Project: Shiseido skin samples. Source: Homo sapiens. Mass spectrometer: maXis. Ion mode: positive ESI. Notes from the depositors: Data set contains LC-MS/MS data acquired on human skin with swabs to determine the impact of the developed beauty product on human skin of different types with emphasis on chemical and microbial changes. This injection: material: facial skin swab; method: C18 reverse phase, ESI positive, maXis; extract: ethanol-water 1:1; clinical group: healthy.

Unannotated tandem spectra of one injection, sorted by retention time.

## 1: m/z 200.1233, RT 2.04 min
strong (>30%): 154.1221
medium (5-30%): 155.1234 112.1110 95.0853
weak (<5%): 182.1121

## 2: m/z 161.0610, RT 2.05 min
strong (>30%): 161.0637
medium (5-30%): 148.0551 139.0506 126.0433 117.0379
weak (<5%): 153.0601 149.0549 143.9885 104.0293 79.0508

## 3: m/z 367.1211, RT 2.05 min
strong (>30%): 321.1215
medium (5-30%): 367.1178 322.1232 277.0932 251.0764 233.0691 207.0547 189.0414
weak (<5%): 361.1906 323.1188

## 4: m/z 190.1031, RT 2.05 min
strong (>30%): 144.1014
medium (5-30%): 190.1044 173.1034 172.0930 170.9647 166.9895 145.1058 129.0511
weak (<5%): 172.9716

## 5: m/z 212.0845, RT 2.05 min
strong (>30%): 198.0486 195.1256 194.9410 184.0790 181.9721 156.0840 153.0890 151.0371 149.0585 142.0621

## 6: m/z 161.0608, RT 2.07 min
strong (>30%): 161.0643
medium (5-30%): 139.0500 126.0420
weak (<5%): 143.9970 135.0521 125.9863 119.0352 117.0378 100.9913 84.9584

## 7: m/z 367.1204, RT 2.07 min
strong (>30%): 321.1208
medium (5-30%): 322.1245 295.1072 277.0953 251.0824 233.0671 189.0421
weak (<5%): 207.0540

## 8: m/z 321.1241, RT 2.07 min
strong (>30%): 321.1284
weak (<5%): 319.1322 298.9111 279.0711 268.0063 209.0674 207.0552 194.0550 136.0780 119.0548

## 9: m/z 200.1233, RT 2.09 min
strong (>30%): 200.1273 154.1213
medium (5-30%): 155.1245 112.1118 95.0849
weak (<5%): 96.0865

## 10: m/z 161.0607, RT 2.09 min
strong (>30%): 161.0632
medium (5-30%): 148.0549 139.0493 126.0421
weak (<5%): 143.9959 137.0116 118.9990 117.0369 104.0312 100.9905

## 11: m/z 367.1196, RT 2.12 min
strong (>30%): 321.1211
medium (5-30%): 322.1242 277.0943 251.0769 233.0672 207.0523 189.0418
weak (<5%): 367.1250 278.0980 215.0561

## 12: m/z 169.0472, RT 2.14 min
strong (>30%): 151.0953 150.0553 149.9366 147.0366 137.0616 133.1007 133.0312

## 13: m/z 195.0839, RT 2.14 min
strong (>30%): 195.0862
medium (5-30%): 139.0851 138.0653 110.0725
weak (<5%): 188.9748 176.9798 157.9621 151.0694 140.9729 86.0977

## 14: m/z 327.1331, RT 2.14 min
strong (>30%): 308.1451 307.1333 283.1728 280.1626 195.0699
medium (5-30%): 280.1934 242.8956 215.0575 193.0627 119.0260

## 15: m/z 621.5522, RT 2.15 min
strong (>30%): 447.3392 379.1708 343.3046 161.0616
medium (5-30%): 617.2641 581.7435 490.8418 413.9724 396.1512 331.9535

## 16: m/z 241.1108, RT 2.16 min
strong (>30%): 241.1140 181.0819
medium (5-30%): 223.0900 201.0050 197.0177 193.9472 182.0846 179.0616 176.0161 112.0407

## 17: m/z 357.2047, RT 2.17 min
strong (>30%): 340.8631 298.1029 295.1676 288.9157 257.1503 189.1102 163.0961 145.0842 133.0842 101.0602

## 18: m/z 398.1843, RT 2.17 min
strong (>30%): 380.1798 365.1119 352.1853 324.9117 314.8346 308.1961 297.1443 213.1155 192.9602 141.0628

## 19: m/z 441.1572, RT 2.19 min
strong (>30%): 396.1582 395.1580
medium (5-30%): 439.1824 397.1646 395.2247 351.1339 342.0771 307.1107 263.0798 207.0492

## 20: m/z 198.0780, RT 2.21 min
strong (>30%): 176.0696 154.0568
medium (5-30%): 189.0733 174.9885 163.0296 161.0649 158.1143 156.9641 132.0425 112.0273

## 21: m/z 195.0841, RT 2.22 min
strong (>30%): 195.0843 176.9825 175.9957 151.0965 140.9620
medium (5-30%): 179.0868
weak (<5%): 119.0860

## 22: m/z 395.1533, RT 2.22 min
strong (>30%): 393.1967 377.2423 361.2156 357.1653 356.8196 350.9081 251.0734 237.0668 223.0604 209.0818

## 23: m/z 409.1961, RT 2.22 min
strong (>30%): 409.2002
medium (5-30%): 398.8492 373.8389 364.1494 344.8327 264.9174 221.0907 191.0544 125.0601 116.0700

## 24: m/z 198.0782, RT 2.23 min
strong (>30%): 176.0690 167.0598
medium (5-30%): 195.0606 189.0408 181.0333 180.0914 179.0244 177.0670 153.0529 132.0426

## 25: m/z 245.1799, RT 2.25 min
strong (>30%): 86.0942
medium (5-30%): 229.0686 227.1029 202.1422 198.1417 197.1373 165.0020 132.0988 101.0591 81.0694

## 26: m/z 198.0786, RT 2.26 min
strong (>30%): 198.0825
medium (5-30%): 188.9583 176.9880 167.0642 154.0590 145.0497 132.0434 123.1225 115.0734 110.0959

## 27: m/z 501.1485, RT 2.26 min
strong (>30%): 471.1205 430.8174 411.1263 314.8445 300.8948 284.8420 200.1398 186.0464 172.0237 143.0646

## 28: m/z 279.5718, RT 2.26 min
strong (>30%): 277.0751 268.0701 261.0690 251.0802 249.0439 235.1268 219.0533 185.0802 146.9971 128.9850

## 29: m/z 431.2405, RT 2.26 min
strong (>30%): 431.2432
medium (5-30%): 395.1275 306.0361 285.1016 195.1225 169.0534 145.0889 133.0811 129.1165 115.0838

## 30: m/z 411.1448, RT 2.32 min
strong (>30%): 365.1479
medium (5-30%): 366.1512 321.1201 277.0936 251.0791 233.0691 189.0419
weak (<5%): 207.0533

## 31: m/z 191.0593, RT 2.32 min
strong (>30%): 191.0627
medium (5-30%): 178.9953 177.0877 175.0728 174.9782 174.9321 169.0497 162.0013 147.0338
weak (<5%): 147.1475

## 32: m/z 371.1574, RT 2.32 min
strong (>30%): 351.1599
medium (5-30%): 371.1603 369.1653 352.1595 326.0456 263.1042 194.0639 193.0639 175.0550
weak (<5%): 218.0373

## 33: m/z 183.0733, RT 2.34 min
strong (>30%): 161.0632
medium (5-30%): 181.0351 165.0169 162.0685 160.9669 159.9677 148.0552 139.0527 133.9480 95.0231

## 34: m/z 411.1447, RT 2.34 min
strong (>30%): 365.1487 277.0940
medium (5-30%): 409.1821 367.4364 367.1480 366.1541 336.8507 234.0818 233.0646 215.0548

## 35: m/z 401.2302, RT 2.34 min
strong (>30%): 195.1199 177.1115 145.0837 133.0859 89.0600
medium (5-30%): 365.1415 207.1177 189.1101 151.0947 102.0687

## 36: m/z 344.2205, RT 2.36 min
strong (>30%): 327.2010
medium (5-30%): 328.2027 177.1098 133.0855 89.0596
weak (<5%): 325.2166 321.8806 317.1086 223.1499 163.0738

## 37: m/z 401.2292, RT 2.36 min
strong (>30%): 345.8734 327.1962 252.9078 251.1564 189.1113 177.1121 133.0839 129.0552 89.0590 88.0370

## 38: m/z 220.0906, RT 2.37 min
strong (>30%): 198.0815 185.0187 176.0692 175.0677 167.0646 154.0542
medium (5-30%): 199.0817 189.0380 184.9681 177.0766

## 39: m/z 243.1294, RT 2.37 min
strong (>30%): 225.1237 197.1327 132.1022 86.0957
medium (5-30%): 241.1515 235.0880 226.9428 220.0123 198.0329 191.0590

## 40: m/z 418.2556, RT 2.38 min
strong (>30%): 402.2407 401.2389
medium (5-30%): 416.2070 403.2376 383.8997 315.1500 283.1789 160.9195 159.0859 89.0642

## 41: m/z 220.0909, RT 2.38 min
strong (>30%): 201.0479 198.0816 192.0037 176.0741 167.1040 166.9550 163.0256 117.0911 112.9835 112.1132

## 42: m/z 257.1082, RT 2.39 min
strong (>30%): 239.1505 215.9179 213.0905 212.0966 182.0663 167.1071 167.0643 166.0589 111.0762 107.0688

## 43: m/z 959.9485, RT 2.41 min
strong (>30%): 959.9583
medium (5-30%): 954.4036 809.4221 644.4280 559.9366 527.0351 397.0295 325.1765 174.0113 157.0712

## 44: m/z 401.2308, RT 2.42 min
strong (>30%): 401.2335 203.1337 89.0617
medium (5-30%): 355.3459 351.0001 286.8706 236.9001 207.1297 145.0849 133.0763

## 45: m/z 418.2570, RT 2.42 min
strong (>30%): 401.2415
medium (5-30%): 402.2356 356.2948 348.1806 315.3760 299.3190 265.8578 212.1198 188.1278 145.0844

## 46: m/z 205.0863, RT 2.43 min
strong (>30%): 205.0894
medium (5-30%): 183.0770 161.0634
weak (<5%): 189.0419 186.9622 184.0774 182.0666 174.0713 152.0542 139.0525

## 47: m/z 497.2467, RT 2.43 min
strong (>30%): 477.1770 452.4833 451.9451 443.4662 436.8272 427.0464 350.8571 332.8459 286.2004 219.1436

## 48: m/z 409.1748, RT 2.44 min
strong (>30%): 407.1879 406.8433 401.2282 386.2158 336.9010 312.3196 245.1877 233.0688 225.1366 207.0431

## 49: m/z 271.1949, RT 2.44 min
strong (>30%): 271.1984 252.9565
medium (5-30%): 264.1516 253.9127 252.9972 231.0634 228.1524 216.9420 201.9924 86.0965

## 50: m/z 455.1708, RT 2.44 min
strong (>30%): 409.1739
medium (5-30%): 410.1780 365.1467 277.0951 251.0784 233.0672
weak (<5%): 411.1734 322.1254 321.1211 189.0458

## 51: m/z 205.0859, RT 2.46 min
strong (>30%): 205.0899
medium (5-30%): 189.0417 183.0762 161.0640
weak (<5%): 184.0768 174.0703 163.0269 152.0601 148.0602 139.0539

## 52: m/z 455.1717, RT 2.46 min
strong (>30%): 409.1736
medium (5-30%): 410.1774 365.1468 277.0941 251.0812 233.0677
weak (<5%): 321.1199 234.0746 207.0577 189.0408

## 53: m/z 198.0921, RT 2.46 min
strong (>30%): 193.0662 176.9810 175.0861 175.0522 174.9788 149.0447 147.0489 144.0723 131.0619 131.0275

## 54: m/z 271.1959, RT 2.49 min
strong (>30%): 271.1999
medium (5-30%): 254.1380 252.9545 239.9408 236.9489 234.9532 202.9246 194.9115 141.0990 86.0947

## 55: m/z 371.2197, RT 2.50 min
strong (>30%): 359.8838 356.2030 355.1964 283.1708 177.1093 133.0849 89.0584
medium (5-30%): 319.0237 250.0763 134.0870

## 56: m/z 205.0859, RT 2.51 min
strong (>30%): 200.9946 188.9890 183.0766 172.9645 172.0601 163.0242 160.0700 133.9803 98.9882 95.0802

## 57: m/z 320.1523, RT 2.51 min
strong (>30%): 181.0574 163.0495 135.0557
medium (5-30%): 318.1465 272.1314 267.0417 246.1419 243.1522 236.9043 164.0505

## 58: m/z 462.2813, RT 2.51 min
strong (>30%): 445.2650
medium (5-30%): 460.2376 446.8617 446.2613 368.8842 342.1361 323.3002 265.1408 167.0684 133.0869

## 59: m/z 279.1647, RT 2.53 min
strong (>30%): 279.1684 233.1616 189.0809 86.0958
medium (5-30%): 251.9252 204.0909 201.0266 165.0166 155.0557 154.0582

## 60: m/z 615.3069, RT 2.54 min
strong (>30%): 537.3357 530.6170 529.4670 499.7291 386.2987 363.8026 347.0991 320.8887 307.1324 179.0995

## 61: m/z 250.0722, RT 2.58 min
strong (>30%): 250.0758
medium (5-30%): 241.0810 238.1031 219.0200 207.0393 191.9539 169.0515 158.9970 115.0390 107.0479

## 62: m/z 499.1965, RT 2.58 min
strong (>30%): 453.1987
medium (5-30%): 455.2148 454.2057 409.1749 277.0915 251.0809 233.0681 189.0419
weak (<5%): 321.1212 303.1102

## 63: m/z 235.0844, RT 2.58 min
strong (>30%): 216.0300 213.0760 202.9974 182.0567 178.9969 161.0541 160.0423 156.0419 147.0304 138.0367

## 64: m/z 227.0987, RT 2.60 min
strong (>30%): 205.0904 183.0762 161.0642
medium (5-30%): 225.0750 207.0540 206.0906 189.0397 174.0710 145.0138 139.0547

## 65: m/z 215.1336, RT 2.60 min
strong (>30%): 197.1267 172.1353 154.1194 137.0956
medium (5-30%): 215.1331 173.0475 169.9366 161.0682 109.0926 98.9752

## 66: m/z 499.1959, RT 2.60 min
strong (>30%): 453.2000
medium (5-30%): 455.2009 454.2008 409.1643 321.1170 277.0945 251.0752 233.0669 207.0491 189.0489

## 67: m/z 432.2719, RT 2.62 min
strong (>30%): 432.2782 415.2503
medium (5-30%): 416.2550 372.2352 177.1089 133.0853
weak (<5%): 417.2604 312.1845 262.0434 221.1423

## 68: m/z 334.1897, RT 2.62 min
strong (>30%): 160.1322
medium (5-30%): 316.1850 270.1475 247.1605 229.1483 175.0700 173.1264 161.1371 147.0747
weak (<5%): 86.0957

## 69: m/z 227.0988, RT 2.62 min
strong (>30%): 203.9663 126.0538
medium (5-30%): 209.8856 127.9149

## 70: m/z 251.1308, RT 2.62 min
strong (>30%): 191.1031
medium (5-30%): 251.1297 234.9484 216.9347 192.1068
weak (<5%): 215.9569 197.0043 193.1111 175.0037 112.0798

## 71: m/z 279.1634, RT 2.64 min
strong (>30%): 120.0795
medium (5-30%): 276.0397 273.0408 264.1054 251.0791 233.1640 189.0397 132.1012 121.0800 86.1004

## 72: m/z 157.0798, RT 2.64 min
strong (>30%): 157.0836 142.9846
medium (5-30%): 140.1393 123.0804 102.9676 95.0844
weak (<5%): 126.0409

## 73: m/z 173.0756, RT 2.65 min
strong (>30%): 173.0763
medium (5-30%): 157.0858 150.0115 142.9831 139.1088 133.9781 111.0798 107.9653 97.0611

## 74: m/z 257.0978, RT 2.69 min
strong (>30%): 257.1017 160.0430 138.0311
medium (5-30%): 239.1442 236.9937 219.1279 181.0596 163.1472 160.9837 125.0245

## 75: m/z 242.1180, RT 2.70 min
strong (>30%): 218.0894 209.0225 109.0660 105.0108
medium (5-30%): 230.9420 230.9209

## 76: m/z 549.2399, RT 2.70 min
strong (>30%): 482.2758 481.2608
medium (5-30%): 503.2381 459.2776 415.2260 415.1785 349.3328 281.1939 249.1170 88.1152

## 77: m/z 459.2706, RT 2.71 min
strong (>30%): 177.1112 133.0855 89.0573
medium (5-30%): 415.2508 371.2265 249.1106 239.1456 221.1353 175.1000 134.0865

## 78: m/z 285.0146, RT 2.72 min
strong (>30%): 156.0106
medium (5-30%): 283.1595 281.1078 267.1411 242.1356 157.0456 157.0098 143.0322 108.0442 92.0470

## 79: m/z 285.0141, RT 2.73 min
strong (>30%): 156.0110
medium (5-30%): 130.0117 108.0434
weak (<5%): 283.1523 283.0040 270.1287 249.1085 169.0767 158.0063 118.0809

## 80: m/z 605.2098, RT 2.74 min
strong (>30%): 566.9326 540.8793 442.0995 435.0384 424.1437 383.9377 377.2276 355.1234 249.1066 197.0545

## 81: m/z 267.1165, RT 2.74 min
strong (>30%): 249.1106
medium (5-30%): 250.1169 249.0148 248.1025 245.0500 204.0729 203.0668 196.9034 180.0933 173.0528

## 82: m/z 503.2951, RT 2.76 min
strong (>30%): 177.1105 133.0846 89.0588
medium (5-30%): 459.2787 415.2485 371.2310 309.1861 283.1749 265.1619 221.1387

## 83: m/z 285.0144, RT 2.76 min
strong (>30%): 285.0184 156.0105
medium (5-30%): 254.1915 207.0534 202.1028 177.0927 157.0127 153.0971 151.0485 108.0433

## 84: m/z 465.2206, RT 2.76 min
strong (>30%): 446.8535 444.5316 357.8098 356.8014 338.3871 262.1573 226.0727 214.1758 187.0586 166.0849

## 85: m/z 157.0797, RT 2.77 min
strong (>30%): 157.0829
medium (5-30%): 141.0905 133.9779 111.0795 95.0846
weak (<5%): 144.9788

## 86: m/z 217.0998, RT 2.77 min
strong (>30%): 201.0929 199.0245 193.0002 189.0909

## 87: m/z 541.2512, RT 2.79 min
strong (>30%): 539.2703 507.5011
medium (5-30%): 532.8840 507.7361 463.9155 443.0948 426.4907 404.4769 324.2167 245.0347

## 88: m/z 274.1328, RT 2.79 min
strong (>30%): 264.1376 263.1052 254.9117 251.1178 230.1339 229.1035 219.0782 218.9310 198.0977 133.0504

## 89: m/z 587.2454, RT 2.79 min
strong (>30%): 541.2511
medium (5-30%): 587.2502 543.2660 542.2548 453.1983 367.1012 321.1202 277.0953 251.0699 233.0729

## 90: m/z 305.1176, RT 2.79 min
strong (>30%): 282.1203 233.0670
medium (5-30%): 303.1555 301.1610 277.0989 267.1296 266.0812 242.9166 224.8904 221.1405

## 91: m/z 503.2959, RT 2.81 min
strong (>30%): 221.1342 177.1104 133.0842 89.0573
medium (5-30%): 500.7942 336.0911 327.1977 310.1931 265.1608 259.1001

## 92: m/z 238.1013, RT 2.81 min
strong (>30%): 238.1053 192.1015 120.0787
medium (5-30%): 220.0988 197.0522 193.1049 173.0450 166.0889 131.0470 89.0608

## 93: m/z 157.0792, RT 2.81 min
strong (>30%): 157.0823
medium (5-30%): 142.9866 112.0766
weak (<5%): 129.9731

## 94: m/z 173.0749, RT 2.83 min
strong (>30%): 173.0781
medium (5-30%): 160.9855 94.9353

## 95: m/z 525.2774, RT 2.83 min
strong (>30%): 505.0875 446.5061 435.8350 369.1270 357.1762 341.3893 329.1987 321.0150 265.0714 95.0110

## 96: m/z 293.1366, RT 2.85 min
strong (>30%): 277.0979 271.1279 249.1170 233.0693 207.0540 189.0425
medium (5-30%): 227.1020 218.0979 183.0770 89.0587

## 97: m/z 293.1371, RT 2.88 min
strong (>30%): 293.1409
medium (5-30%): 271.1297 249.1139 233.0679 218.0947 196.0853 189.0397
weak (<5%): 240.1094 187.0342 89.0585

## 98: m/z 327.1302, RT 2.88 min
strong (>30%): 304.1336 181.0516
medium (5-30%): 325.2141 296.8750 277.0957 274.3189 251.0680 243.1428 186.0871 183.0977

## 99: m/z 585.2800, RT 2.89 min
strong (>30%): 585.2866 583.2961
medium (5-30%): 575.9875 571.2283 570.3017 525.2906 297.3224 252.0144 193.0825 180.1105

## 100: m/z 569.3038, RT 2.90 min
strong (>30%): 523.1622 521.7938 520.4980 491.6743 464.9773 449.3182 359.1175 344.1161 289.9868 236.1100
